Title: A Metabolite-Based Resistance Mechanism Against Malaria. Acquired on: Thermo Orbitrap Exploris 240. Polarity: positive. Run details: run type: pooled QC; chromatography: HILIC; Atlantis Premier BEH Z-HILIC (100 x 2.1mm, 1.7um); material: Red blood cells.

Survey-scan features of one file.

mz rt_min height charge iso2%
217.104 1.44 4.2e5 - -
212.149 1.44 4.0e5 1 -
284.187 1.44 3.6e5 - -
233.078 1.44 3.0e5 - -
89.059 1.44 1.3e5 - -
133.086 1.44 1.2e5 - -
283.191 1.44 1.1e5 - -
177.112 1.44 9.4e4 - -
261.111 1.44 8.4e4 - -
80.020 1.46 3.9e5 - -
76.039 1.46 3.3e5 - -
697.211 1.46 1.5e5 1 -
81.025 1.47 8.8e4 - -
616.208 1.49 2.8e5 1 -
336.310 1.49 1.1e5 - -
512.415 1.49 9.5e4 - -
496.420 1.49 8.0e4 1 -
705.243 1.49 7.9e4 - -
186.221 1.50 4.0e5 1 -
77.133 1.50 3.3e5 - -
661.233 1.50 3.2e5 1 -
819.290 1.50 2.1e5 1 -
482.404 1.50 1.6e5 - -
424.363 1.50 1.5e5 - -
309.227 1.50 1.0e5 - -
735.270 1.50 1.0e5 1 -
384.295 1.50 9.9e4 - -
685.166 1.52 5.7e5 - -
76.039 1.52 3.6e5 - -
669.179 1.52 3.3e5 1 27
68.243 1.52 1.4e5 - -
68.687 1.52 1.4e5 - -
154.045 1.52 1.3e5 - -
341.243 1.52 1.1e5 - -
675.212 1.52 1.1e5 1 -
698.090 1.52 1.1e5 - -
803.296 1.52 1.1e5 - -
682.167 1.52 7.2e4 - -
540.446 1.52 7.1e4 - -
363.118 1.53 2.1e5 - -
450.321 1.53 1.5e5 - -
661.174 1.53 1.4e5 1 -
617.205 1.53 1.4e5 - -
655.207 1.53 1.2e5 - -
452.394 1.53 1.1e5 - -
720.234 1.53 1.1e5 - -
570.456 1.53 1.0e5 - -
466.328 1.55 5.3e5 - -
302.102 1.55 4.9e5 - -
202.180 1.55 4.6e5 - -
189.052 1.55 4.5e5 - -
480.344 1.55 4.0e5 - -
859.249 1.55 3.5e5 - -
120.048 1.55 3.2e5 - -
331.128 1.55 3.0e5 - -
316.211 1.55 2.9e5 - -
697.190 1.55 2.8e5 - -
139.123 1.55 2.8e5 - -
206.138 1.55 2.7e5 - -
89.059 1.55 2.5e5 - -
200.091 1.55 2.2e5 - -
379.149 1.55 2.2e5 - -
377.134 1.55 1.9e5 - -
219.174 1.55 1.8e5 - -
198.076 1.55 1.5e5 - -
77.244 1.55 1.5e5 - -
363.155 1.55 1.5e5 - -
526.430 1.55 1.4e5 1 -
409.160 1.55 1.4e5 - -
610.370 1.55 1.3e5 - -
408.368 1.55 1.1e5 - -
815.260 1.55 9.4e4 - -
698.142 1.55 8.7e4 - -
556.441 1.55 8.6e4 - -
244.190 1.55 7.9e4 - -
664.160 1.55 7.2e4 - -
371.326 1.55 7.1e4 - -
442.337 1.55 6.9e4 - -
260.185 1.56 3.1e5 - -
482.323 1.56 1.8e5 - -
62.018 1.56 1.4e5 - -
296.099 1.56 1.4e5 - -
225.133 1.58 1.8e5 - -
487.352 1.58 1.4e5 - -
128.143 1.58 1.0e5 - -
168.065 1.60 4.6e5 - -
178.122 1.60 4.5e5 - -
184.985 1.60 3.6e5 - -
184.169 1.60 1.6e5 - -
706.219 1.60 1.5e5 1 -
690.108 1.60 1.4e5 - -
674.134 1.60 1.3e5 - -
68.575 1.60 1.1e5 - -
194.117 1.61 1.8e5 - -
686.169 1.61 1.3e5 - -
319.122 1.61 8.7e4 - -
146.117 1.63 8.0e4 - -
94.032 1.63 7.3e4 - -
146.154 1.64 2.4e5 - -
293.149 1.64 1.5e5 - -
83.060 1.66 2.8e5 - -
217.154 1.66 7.4e4 - -
194.117 1.67 1.8e5 - -
121.039 1.67 1.2e5 - -
334.222 1.67 8.4e4 - -
223.107 1.67 7.8e4 - -
102.127 1.69 4.0e5 1 -
651.144 1.69 2.1e5 1 35
188.164 1.69 8.7e4 - -
617.152 1.69 8.0e4 - -
402.233 1.69 7.8e4 - -
80.024 1.70 6.1e5 - -
299.080 1.70 5.8e5 1 -
163.042 1.70 3.1e5 - -
321.062 1.70 1.4e5 - -
122.096 1.70 1.0e5 - -
337.036 1.70 9.7e4 - -
835.285 1.72 1.3e5 1 -
343.118 1.72 7.1e4 - -
194.117 1.78 1.9e5 - -
88.112 1.78 6.8e4 - -
785.239 1.80 9.6e4 - -
358.207 1.80 7.5e4 - -
111.091 1.83 2.8e5 1 -
212.072 1.84 1.7e5 1 -
118.122 1.84 1.0e5 - -
293.149 1.86 1.7e5 1 -
184.096 1.86 1.5e5 - -
168.061 1.86 8.8e4 - -
168.070 1.87 1.0e5 - -
170.069 1.87 9.0e4 - -
190.047 1.90 9.0e4 - -
314.180 1.92 1.3e5 - -
114.066 1.95 2.4e5 - -
230.095 1.95 8.9e4 - -
159.047 1.95 7.8e4 - -
83.060 1.98 2.6e5 - -
258.170 2.00 3.7e5 1 -
266.138 2.00 1.2e5 - -
171.149 2.04 3.1e5 - -
160.108 2.06 1.2e5 - -
267.145 2.06 7.0e4 - -
184.985 2.07 3.3e5 - -
81.017 2.07 3.1e5 - -
194.117 2.07 2.1e5 - -
97.076 2.07 2.0e5 - -
244.154 2.07 1.7e5 1 -
88.075 2.09 1.7e5 - -
353.047 2.10 1.2e5 1 -
184.985 2.12 3.3e5 - -
130.086 2.14 1.2e5 - -
692.184 2.14 1.2e5 1 -
194.117 2.15 1.8e5 - -
270.154 2.15 7.4e4 - -
275.110 2.17 8.7e4 - -
298.186 2.17 8.6e4 - -
152.070 2.23 2.8e5 1 -
100.112 2.23 1.4e5 - -
130.159 2.24 2.5e5 - -
61.048 2.24 1.8e5 - -
347.123 2.26 1.8e5 1 -
120.065 2.27 9.3e4 - -
281.105 2.32 1.2e5 1 32
136.062 2.34 5.9e5 1 -
198.160 2.34 1.4e5 - -
377.145 2.34 1.3e5 1 -
68.464 2.37 4.3e5 - -
192.159 2.38 1.3e5 - -
194.117 2.40 1.8e5 - -
99.091 2.44 6.9e4 - -
200.085 2.47 2.0e5 - -
168.065 2.49 2.4e5 - -
208.133 2.49 1.2e5 - -
190.089 2.50 7.7e4 - -
68.464 2.52 4.6e5 - -
195.122 2.52 4.6e5 - -
111.091 2.52 2.7e5 - -
728.189 2.52 1.6e5 - -
254.159 2.52 1.0e5 - -
181.009 2.52 7.7e4 - -
138.042 2.54 5.0e5 - -
137.042 2.54 2.0e5 - -
137.040 2.54 9.8e4 - -
680.479 2.55 1.5e5 1 -
268.104 2.55 1.4e5 - -
265.118 2.55 7.5e4 - -
375.009 2.57 1.0e5 - -
295.165 2.57 7.4e4 - -
83.060 2.58 3.3e5 - -
465.042 2.60 8.2e4 - -
76.039 2.61 2.6e5 - -
209.102 2.61 2.0e5 - -
195.099 2.61 1.9e5 1 -
84.081 2.61 1.5e5 - -
380.336 2.61 1.2e5 - -
231.084 2.63 9.4e4 - -
619.163 2.63 7.0e4 1 -
274.081 2.64 9.4e4 - -
137.043 2.66 3.7e5 - -
251.139 2.66 2.0e5 1 -
311.040 2.66 1.1e5 - -
137.052 2.66 6.7e4 - -
176.999 2.67 2.5e5 - -
307.122 2.67 1.4e5 - -
258.953 2.67 1.2e5 - -
279.997 2.67 8.2e4 - -
158.154 2.69 1.5e5 - -
86.096 2.69 9.5e4 - -
139.052 2.69 7.4e4 - -
276.101 2.70 3.6e5 1 5
111.091 2.72 2.6e5 - -
337.132 2.74 2.3e5 1 -
94.065 2.75 3.3e5 1 -
226.101 2.75 1.8e5 1 -
234.150 2.75 1.2e5 1 -
124.039 2.75 1.2e5 - -
76.039 2.77 2.8e5 - -
172.133 2.78 2.5e5 - -
232.135 2.78 6.9e4 - -
123.055 2.80 2.0e5 - -
166.072 2.80 7.0e4 - -
68.464 2.81 3.6e5 - -
114.066 2.81 2.1e5 - -
335.142 2.81 1.1e5 - -
336.163 2.83 4.7e5 1 -
172.133 2.83 3.1e5 - -
335.166 2.83 2.3e5 1 28
308.131 2.83 1.4e5 - -
436.195 2.83 1.0e5 - -
307.135 2.83 7.1e4 - -
111.091 2.84 2.6e5 - -
68.576 2.84 1.2e5 - -
651.144 2.91 2.7e5 1 29
200.085 2.91 2.4e5 - -
163.123 2.91 1.5e5 1 -
228.195 2.92 2.7e5 - -
88.075 2.92 1.8e5 - -
184.985 2.95 3.5e5 - -
200.085 2.97 2.8e5 1 -
167.092 2.97 1.3e5 - -
248.141 2.97 1.2e5 - -
247.135 2.98 1.5e5 - -
663.452 3.00 7.4e4 - -
172.133 3.01 3.0e5 1 -
247.137 3.03 1.8e5 - -
862.312 3.04 1.7e5 - -
201.138 3.04 1.6e5 - -
189.074 3.06 3.5e5 1 -
269.126 3.06 2.2e5 1 -
285.099 3.06 1.6e5 - -
184.985 3.07 3.6e5 1 -
276.180 3.07 2.1e5 - -
684.163 3.07 1.3e5 - -
493.280 3.07 8.0e4 - -
248.141 3.09 2.1e5 1 8
247.135 3.09 2.1e5 - -
245.128 3.09 1.9e5 1 15
305.197 3.09 1.7e5 - -
863.315 3.09 9.5e4 1 -
218.130 3.11 1.2e5 - -
195.122 3.12 4.6e5 - -
247.154 3.12 2.0e5 - -
285.120 3.14 7.8e4 - -
707.239 3.14 7.8e4 - -
218.131 3.17 1.5e5 - -
184.144 3.18 9.0e4 - -
194.117 3.20 1.6e5 - -
240.102 3.20 8.3e4 1 -
219.136 3.23 9.1e4 - -
700.137 3.23 7.1e4 - -
60.081 3.24 2.2e5 - -
218.145 3.24 1.8e5 1 -
84.081 3.24 1.6e5 - -
69.045 3.27 6.8e4 - -
172.133 3.29 2.4e5 - -
218.144 3.29 1.5e5 - -
185.128 3.29 6.9e4 - -
104.107 3.35 3.2e5 - -
375.321 3.35 1.3e5 - -
374.301 3.35 7.6e4 - -
83.060 3.37 2.5e5 - -
184.985 3.40 3.3e5 - -
194.117 3.41 1.9e5 - -
111.091 3.43 2.5e5 - -
148.114 3.44 2.4e5 - -
190.107 3.46 6.2e5 - -
708.510 3.46 1.1e5 - -
104.104 3.47 2.6e5 - -
83.060 3.47 2.5e5 - -
194.117 3.47 1.5e5 - -
231.170 3.51 9.9e4 - -
60.081 3.54 7.8e4 - -
104.120 3.55 7.8e4 - -
184.985 3.58 3.3e5 - -
147.117 3.58 1.8e5 - -
284.206 3.61 1.5e5 - -
105.104 3.63 4.1e5 1 -
194.117 3.63 1.3e5 - -
104.101 3.63 1.1e5 - -
104.135 3.64 6.9e4 - -
61.048 3.67 1.6e5 - -
104.122 3.70 1.5e5 - -
104.094 3.70 1.0e5 - -
104.078 3.70 7.3e4 - -
146.117 3.70 7.1e4 - -
207.206 3.70 7.1e4 - -
104.113 3.72 1.1e5 - -
60.081 3.72 6.8e4 - -
148.114 3.74 5.7e5 - -
276.101 3.75 8.1e4 - -
104.111 3.77 1.9e5 - -
104.122 3.77 9.3e4 - -
130.097 3.77 8.4e4 - -
194.117 3.80 1.2e5 - -
160.133 3.81 1.8e5 - -
184.985 3.83 3.5e5 - -
195.122 3.84 3.5e5 - -
161.136 3.86 1.5e5 - -
214.143 3.89 1.1e5 - -
160.128 3.94 7.1e4 - -
194.117 3.98 1.7e5 - -
186.149 4.00 4.9e5 1 -
111.091 4.03 2.6e5 - -
83.060 4.04 2.6e5 - -
102.128 4.04 1.6e5 - -
206.121 4.04 8.2e4 - -
281.149 4.04 6.9e4 - -
161.130 4.06 6.8e4 - -
101.060 4.08 2.3e5 - -
160.129 4.08 1.0e5 - -
160.138 4.11 1.3e5 - -
291.070 4.15 1.5e5 - -
168.065 4.17 1.4e5 - -
307.044 4.17 1.2e5 1 -
137.046 4.18 4.1e5 - -
269.088 4.18 3.2e5 1 -
393.339 4.18 1.1e5 1 -
127.072 4.18 7.9e4 - -
195.122 4.20 4.7e5 - -
375.321 4.20 2.7e5 1 -
151.144 4.20 2.6e5 - -
201.975 4.20 2.4e5 - -
273.138 4.20 1.6e5 - -
144.982 4.20 1.6e5 - -
374.301 4.21 3.1e5 1 -
651.145 4.21 1.6e5 1 -
313.125 4.21 8.8e4 - -
203.971 4.21 8.5e4 - -
112.050 4.21 8.1e4 - -
118.086 4.23 2.9e5 - -
172.133 4.23 2.4e5 - -
287.154 4.23 9.7e4 - -
160.137 4.29 8.5e4 - -
259.123 4.29 7.7e4 - -
104.107 4.35 5.8e5 - -
160.130 4.38 7.3e4 - -
184.108 4.43 6.8e4 - -
194.117 4.45 2.0e5 - -
365.127 4.49 9.2e4 - -
111.091 4.51 2.8e5 - -
707.490 4.52 9.3e4 1 -
184.985 4.59 3.9e5 - -
260.124 4.59 7.4e4 - -
706.218 4.68 7.0e4 1 -
188.128 4.69 1.3e5 - -
166.080 4.69 7.3e4 - -
166.081 4.71 8.4e4 - -
204.117 4.72 1.6e5 - -
204.116 4.72 1.5e5 - -
246.090 4.74 4.9e5 - -
184.985 4.74 3.7e5 - -
139.119 4.74 3.5e5 - -
171.149 4.74 3.1e5 - -
170.117 4.74 1.7e5 - -
133.105 4.76 3.7e5 - -
120.102 4.76 7.8e4 - -
284.046 4.77 6.7e4 - -
60.044 4.79 5.5e5 - -
192.123 4.79 4.5e5 - -
195.122 4.79 4.2e5 - -
302.116 4.79 2.8e5 1 -
281.149 4.79 1.6e5 - -
204.116 4.80 3.1e5 - -
166.081 4.80 1.8e5 - -
495.342 4.80 9.8e4 - -
79.021 4.82 5.3e5 - -
166.089 4.82 4.4e5 - -
782.257 4.82 2.8e5 - -
205.120 4.82 2.0e5 - -
166.092 4.82 1.9e5 - -
159.113 4.83 7.3e4 - -
196.094 4.86 2.0e5 - -
787.274 4.86 1.5e5 - -
783.260 4.86 8.6e4 - -
420.331 4.86 7.5e4 - -
781.254 4.88 5.6e5 - -
205.120 4.88 3.1e5 - -
166.082 4.88 2.6e5 - -
191.016 4.88 1.1e5 - -
268.011 4.88 9.0e4 - -
